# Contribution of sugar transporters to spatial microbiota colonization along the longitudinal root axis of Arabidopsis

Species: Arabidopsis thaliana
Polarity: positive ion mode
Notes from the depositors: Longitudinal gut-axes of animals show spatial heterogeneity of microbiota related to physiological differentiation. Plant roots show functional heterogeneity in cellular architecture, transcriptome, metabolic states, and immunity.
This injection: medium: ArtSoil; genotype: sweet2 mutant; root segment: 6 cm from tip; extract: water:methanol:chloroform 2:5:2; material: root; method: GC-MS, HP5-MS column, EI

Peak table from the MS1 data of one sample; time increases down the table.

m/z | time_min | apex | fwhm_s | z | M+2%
71.1 | 23.52 | 5.4e3 | 3 | - | -
67.0 | 23.52 | 5.3e3 | 2 | - | -
123.1 | 23.52 | 4.8e3 | 2 | - | -
271.2 | 23.52 | 4.8e3 | 2 | - | -
120.1 | 23.52 | 4.3e3 | 2 | - | -
372.3 | 23.52 | 3.8e3 | 2 | - | -
189.1 | 23.52 | 3.8e3 | 3 | - | -
197.1 | 23.52 | 3.5e3 | 3 | - | -
352.3 | 23.52 | 3.5e3 | 2 | - | -
243.1 | 23.52 | 3.4e3 | 2 | 1 | -
185.1 | 23.52 | 3.4e3 | 2 | - | -
160.1 | 23.52 | 3.3e3 | 2 | - | -
241.1 | 23.52 | 3.3e3 | 2 | - | -
169.1 | 23.52 | 3.2e3 | 3 | - | -
214.1 | 23.52 | 3.0e3 | 2 | - | -
82.1 | 23.52 | 2.8e3 | 2 | - | -
144.1 | 23.52 | 2.3e3 | 2 | - | -
151.1 | 23.52 | 2.3e3 | 3 | - | -
80.0 | 23.52 | 2.2e3 | 3 | - | -
159.1 | 23.52 | 1.2e4 | 2 | - | -
351.3 | 23.52 | 7.9e3 | 2 | - | -
254.1 | 23.52 | 5.4e3 | 3 | - | -
211.1 | 23.52 | 3.9e3 | 2 | - | -
239.1 | 23.52 | 3.7e3 | 3 | - | -
158.0 | 23.52 | 3.6e3 | 3 | - | -
469.4 | 23.52 | 3.6e3 | 2 | 1 | -
344.2 | 23.52 | 3.4e3 | 2 | - | -
187.1 | 23.52 | 3.2e3 | 2 | - | -
132.0 | 23.52 | 2.8e3 | 3 | - | -
175.1 | 23.52 | 2.8e3 | 3 | - | -
201.1 | 23.52 | 2.8e3 | 2 | - | -
353.3 | 23.52 | 2.3e3 | 2 | - | -
354.3 | 23.53 | 5.4e3 | 2 | - | -
110.0 | 23.53 | 2.1e3 | 4 | - | -
189.0 | 23.67 | 4.7e3 | 3 | - | -
245.1 | 23.67 | 3.4e3 | 3 | - | -
155.0 | 23.67 | 2.4e3 | 3 | - | -
232.1 | 23.68 | 1.5e4 | 2 | 1 | 10
218.1 | 23.68 | 1.4e4 | 2 | - | -
169.0 | 23.68 | 1.1e4 | 2 | 1 | 15
271.1 | 23.68 | 9.5e3 | 2 | 1 | 15
243.1 | 23.68 | 9.1e3 | 2 | - | -
219.1 | 23.68 | 5.9e3 | 3 | - | -
320.1 | 23.68 | 5.3e3 | 2 | - | -
305.1 | 23.68 | 4.9e3 | 2 | - | -
262.1 | 23.68 | 4.7e3 | 2 | - | -
306.1 | 23.68 | 4.0e3 | 2 | - | -
157.0 | 23.68 | 3.5e3 | 2 | - | -
244.1 | 23.68 | 3.2e3 | 2 | - | -
143.0 | 23.68 | 3.1e3 | 3 | - | -
346.1 | 23.68 | 3.0e3 | 4 | - | -
230.0 | 23.68 | 2.2e3 | 2 | - | -
158.0 | 23.68 | 2.0e3 | 3 | - | -
129.0 | 23.68 | 1.2e4 | 2 | - | -
103.0 | 23.68 | 1.1e4 | 3 | - | -
205.1 | 23.68 | 6.0e3 | 4 | - | -
319.1 | 23.68 | 4.0e3 | 3 | - | -
334.1 | 23.68 | 3.1e3 | 2 | - | -
332.1 | 23.68 | 2.5e3 | 4 | - | -
304.1 | 23.68 | 2.4e3 | 2 | - | -
216.0 | 23.68 | 2.3e3 | 2 | - | -
204.1 | 23.68 | 6.8e3 | 4 | - | -
117.0 | 23.68 | 6.4e3 | 3 | - | -
231.1 | 23.68 | 3.8e3 | 2 | - | -
229.1 | 23.68 | 3.1e3 | 3 | - | -
257.0 | 23.68 | 3.1e3 | 3 | - | -
203.0 | 23.68 | 2.8e3 | 3 | - | -
145.0 | 23.69 | 2.1e3 | 5 | - | -
358.1 | 23.69 | 2.4e3 | 3 | - | -
369.1 | 23.70 | 5.8e3 | 2 | 1 | 29
505.1 | 23.70 | 2.7e3 | 3 | 1 | 19
341.0 | 23.70 | 1.1e4 | 3 | 1 | -
415.0 | 23.70 | 4.3e3 | 3 | 1 | -
401.0 | 23.70 | 3.3e3 | 2 | 1 | -
325.0 | 23.70 | 2.5e3 | 4 | - | -
279.0 | 23.70 | 2.1e3 | 3 | - | -
295.1 | 23.71 | 1.2e4 | 3 | 1 | 23
503.1 | 23.71 | 8.2e3 | 3 | 1 | -
431.1 | 23.71 | 6.5e3 | 3 | 1 | 17
89.0 | 23.92 | 3.0e3 | 3 | - | -
117.0 | 23.92 | 1.4e4 | 2 | - | -
247.2 | 23.92 | 9.1e3 | 2 | 1 | -
197.1 | 23.92 | 6.8e3 | 3 | - | -
169.1 | 23.92 | 6.5e3 | 2 | - | -
219.1 | 23.92 | 5.0e3 | 3 | - | -
92.0 | 23.92 | 4.7e3 | 2 | - | -
181.1 | 23.92 | 4.7e3 | 2 | - | -
182.1 | 23.92 | 4.1e3 | 2 | - | -
101.0 | 23.92 | 4.0e3 | 2 | - | -
301.2 | 23.92 | 3.7e3 | 2 | - | -
128.1 | 23.92 | 3.6e3 | 3 | - | -
289.2 | 23.92 | 3.4e3 | 2 | - | -
104.0 | 23.92 | 3.0e3 | 2 | - | -
168.1 | 23.92 | 2.6e3 | 2 | - | -
339.3 | 23.92 | 2.6e3 | 2 | - | -
68.1 | 23.92 | 2.2e3 | 3 | - | -
170.0 | 23.92 | 2.1e3 | 2 | - | -
194.0 | 23.92 | 2.1e3 | 3 | - | -
123.1 | 23.92 | 1.8e4 | 2 | 1 | -
111.1 | 23.92 | 1.7e4 | 2 | 1 | 23
203.1 | 23.92 | 1.7e4 | 2 | - | -
97.1 | 23.92 | 1.6e4 | 2 | 1 | -
146.1 | 23.92 | 1.5e4 | 2 | - | -
177.1 | 23.92 | 1.5e4 | 3 | - | -
155.1 | 23.92 | 1.4e4 | 2 | - | -
67.1 | 23.92 | 1.3e4 | 2 | - | -
189.1 | 23.92 | 1.3e4 | 2 | 1 | -
157.1 | 23.92 | 1.2e4 | 2 | - | -
303.3 | 23.92 | 1.2e4 | 2 | 1 | 13
329.3 | 23.92 | 1.2e4 | 2 | 1 | -
132.1 | 23.92 | 1.0e4 | 2 | - | -
259.2 | 23.92 | 9.5e3 | 2 | 1 | -
162.1 | 23.92 | 9.4e3 | 2 | - | -
171.1 | 23.92 | 9.3e3 | 2 | - | -
185.1 | 23.92 | 9.2e3 | 2 | - | -
106.1 | 23.92 | 9.1e3 | 2 | - | -
261.2 | 23.92 | 9.1e3 | 2 | 1 | 11
354.3 | 23.92 | 8.9e3 | 2 | - | -
144.1 | 23.92 | 8.7e3 | 2 | - | -
99.1 | 23.92 | 8.3e3 | 2 | - | -
245.2 | 23.92 | 8.3e3 | 2 | 1 | -
214.1 | 23.92 | 8.2e3 | 2 | - | -
136.1 | 23.92 | 7.1e3 | 2 | - | -
274.2 | 23.92 | 6.7e3 | 2 | - | -
368.3 | 23.92 | 6.2e3 | 2 | - | -
287.2 | 23.92 | 6.1e3 | 2 | - | -
110.1 | 23.92 | 5.9e3 | 2 | - | -
156.1 | 23.92 | 5.7e3 | 2 | - | -
179.1 | 23.92 | 5.7e3 | 3 | - | -
233.1 | 23.92 | 5.7e3 | 2 | - | -
205.1 | 23.92 | 5.7e3 | 3 | - | -
235.2 | 23.92 | 5.6e3 | 2 | - | -
118.1 | 23.92 | 5.3e3 | 2 | - | -
200.1 | 23.92 | 5.0e3 | 2 | - | -
395.4 | 23.92 | 4.8e3 | 2 | - | -
139.1 | 23.92 | 4.6e3 | 2 | - | -
116.0 | 23.92 | 4.2e3 | 2 | - | -
186.1 | 23.92 | 3.7e3 | 2 | - | -
353.3 | 23.92 | 3.6e3 | 2 | - | -
176.1 | 23.92 | 3.3e3 | 2 | - | -
484.4 | 23.92 | 3.3e3 | 3 | - | -
153.1 | 23.92 | 3.0e3 | 2 | - | -
250.1 | 23.92 | 3.0e3 | 2 | - | -
202.1 | 23.92 | 2.9e3 | 2 | - | -
239.1 | 23.92 | 2.9e3 | 3 | - | -
188.1 | 23.92 | 2.9e3 | 2 | - | -
211.1 | 23.92 | 2.8e3 | 3 | - | -
345.2 | 23.92 | 2.7e3 | 3 | - | -
84.1 | 23.92 | 2.5e3 | 3 | - | -
198.1 | 23.92 | 2.5e3 | 2 | - | -
485.4 | 23.92 | 2.4e3 | 2 | - | -
180.1 | 23.92 | 2.3e3 | 2 | - | -
154.0 | 23.92 | 2.1e3 | 3 | - | -
184.1 | 23.92 | 2.0e3 | 2 | - | -
148.1 | 23.93 | 1.6e4 | 3 | - | -
83.1 | 23.93 | 1.5e4 | 2 | - | -
175.1 | 23.93 | 1.4e4 | 2 | - | -
215.2 | 23.93 | 1.4e4 | 2 | - | -
134.1 | 23.93 | 1.2e4 | 2 | - | -
355.3 | 23.93 | 1.2e4 | 2 | - | -
201.1 | 23.93 | 1.1e4 | 2 | - | -
199.1 | 23.93 | 1.1e4 | 2 | - | -
137.1 | 23.93 | 1.0e4 | 2 | - | -
158.0 | 23.93 | 9.7e3 | 2 | - | -
108.1 | 23.93 | 9.3e3 | 2 | - | -
229.2 | 23.93 | 9.2e3 | 2 | - | -
125.1 | 23.93 | 9.0e3 | 2 | - | -
187.1 | 23.93 | 8.3e3 | 2 | - | -
151.1 | 23.93 | 8.1e3 | 2 | - | -
174.1 | 23.93 | 7.7e3 | 2 | - | -
227.1 | 23.93 | 6.8e3 | 2 | - | -
273.2 | 23.93 | 6.7e3 | 2 | - | -
115.0 | 23.93 | 6.5e3 | 3 | - | -
241.2 | 23.93 | 6.4e3 | 2 | - | -
302.3 | 23.93 | 6.3e3 | 2 | - | -
228.2 | 23.93 | 6.3e3 | 2 | - | -
94.1 | 23.93 | 6.0e3 | 2 | - | -
231.1 | 23.93 | 5.8e3 | 2 | - | -
288.3 | 23.93 | 5.7e3 | 2 | - | -
172.1 | 23.93 | 5.2e3 | 2 | - | -
234.2 | 23.93 | 4.8e3 | 2 | - | -
195.0 | 23.93 | 4.7e3 | 3 | - | -
183.1 | 23.93 | 4.5e3 | 2 | - | -
367.3 | 23.93 | 4.2e3 | 2 | - | -
141.0 | 23.93 | 4.0e3 | 3 | - | -
178.1 | 23.93 | 3.9e3 | 2 | - | -
216.1 | 23.93 | 3.9e3 | 2 | - | -
142.1 | 23.93 | 3.6e3 | 2 | - | -
342.1 | 23.93 | 3.3e3 | 3 | - | -
80.1 | 23.93 | 3.0e3 | 3 | - | -
243.1 | 23.93 | 2.9e3 | 2 | - | -
167.1 | 23.93 | 2.7e3 | 3 | - | -
369.3 | 23.93 | 2.6e3 | 2 | - | -
284.1 | 23.93 | 2.3e3 | 3 | - | -
221.1 | 23.93 | 6.7e3 | 3 | - | -
196.1 | 23.93 | 4.7e3 | 2 | - | -
230.1 | 23.93 | 2.9e3 | 2 | - | -
315.1 | 23.93 | 2.6e3 | 3 | - | -
232.1 | 23.93 | 2.2e3 | 4 | - | -
138.1 | 23.93 | 2.1e3 | 3 | - | -
126.0 | 23.93 | 2.1e3 | 10 | - | -
61.0 | 23.93 | 2.2e3 | 3 | - | -
215.1 | 24.01 | 2.6e3 | 2 | - | -
221.1 | 24.37 | 1.1e4 | 7 | - | -
295.1 | 24.37 | 4.8e3 | 4 | 1 | -
369.1 | 24.37 | 2.6e3 | 4 | - | -
356.0 | 24.38 | 3.0e3 | 9 | - | -
429.1 | 24.38 | 4.1e3 | 11 | - | -
223.0 | 24.38 | 2.1e3 | 8 | - | -
222.0 | 24.38 | 2.4e3 | 8 | - | -
355.1 | 24.40 | 7.0e3 | 11 | - | -
97.1 | 24.59 | 2.1e3 | 1 | - | -
401.0 | 24.67 | 2.2e3 | 3 | - | -
295.1 | 24.67 | 7.3e3 | 3 | - | -
342.0 | 24.67 | 2.9e3 | 4 | - | -
369.1 | 24.68 | 3.5e3 | 3 | 1 | -
169.0 | 24.68 | 2.9e3 | 3 | - | -
363.1 | 24.68 | 2.6e3 | 3 | 1 | 11
451.2 | 24.68 | 2.2e3 | 3 | - | -
325.0 | 24.68 | 2.1e3 | 4 | - | -
429.1 | 24.68 | 1.3e4 | 3 | 1 | -
503.1 | 24.68 | 4.6e3 | 3 | 1 | -
205.0 | 24.68 | 3.5e3 | 4 | - | -
415.0 | 24.68 | 2.7e3 | 3 | 1 | -
431.1 | 24.68 | 4.0e3 | 3 | 1 | -
437.2 | 24.68 | 3.2e3 | 3 | 1 | 23
271.0 | 24.68 | 2.4e3 | 3 | - | -
296.1 | 24.68 | 2.3e3 | 3 | - | -
361.2 | 24.69 | 1.4e4 | 3 | 1 | -
204.1 | 24.69 | 6.1e3 | 4 | - | -
97.0 | 24.94 | 3.2e3 | 19 | - | -
220.0 | 24.94 | 2.3e3 | 3 | - | -
236.1 | 24.95 | 8.2e3 | 3 | - | -
71.1 | 24.95 | 4.1e3 | 3 | - | -
179.0 | 24.95 | 6.4e3 | 3 | 1 | 19
83.0 | 24.95 | 2.8e3 | 10 | - | -
203.0 | 24.95 | 2.4e3 | 3 | - | -
488.4 | 24.95 | 4.4e3 | 2 | - | -
238.1 | 24.95 | 4.2e3 | 2 | - | -
85.1 | 24.95 | 3.2e3 | 4 | - | -
237.0 | 24.95 | 3.1e3 | 3 | - | -
219.1 | 24.96 | 7.0e3 | 3 | - | -
192.0 | 24.96 | 5.1e3 | 3 | - | -
129.0 | 25.48 | 5.5e3 | 10 | - | -
96.9 | 25.53 | 2.4e3 | 25 | - | -
221.0 | 25.58 | 4.4e3 | 4 | - | -
295.0 | 25.58 | 2.2e3 | 4 | 1 | -
429.1 | 25.84 | 8.3e3 | 4 | 1 | -
295.1 | 25.84 | 4.7e3 | 4 | - | -
503.1 | 25.84 | 3.0e3 | 3 | - | -
221.1 | 25.85 | 1.4e4 | 4 | - | -
355.1 | 25.85 | 1.2e4 | 4 | 1 | 29
223.0 | 25.85 | 2.5e3 | 4 | - | -
222.0 | 25.85 | 3.9e3 | 4 | - | -
369.1 | 25.85 | 2.9e3 | 3 | 1 | -
431.1 | 25.85 | 2.6e3 | 4 | 1 | 24
316.2 | 25.93 | 6.9e3 | 3 | - | -
175.0 | 25.95 | 3.2e3 | 4 | - | -
576.4 | 26.56 | 2.7e3 | 3 | - | -
219.0 | 26.56 | 3.0e3 | 4 | - | -
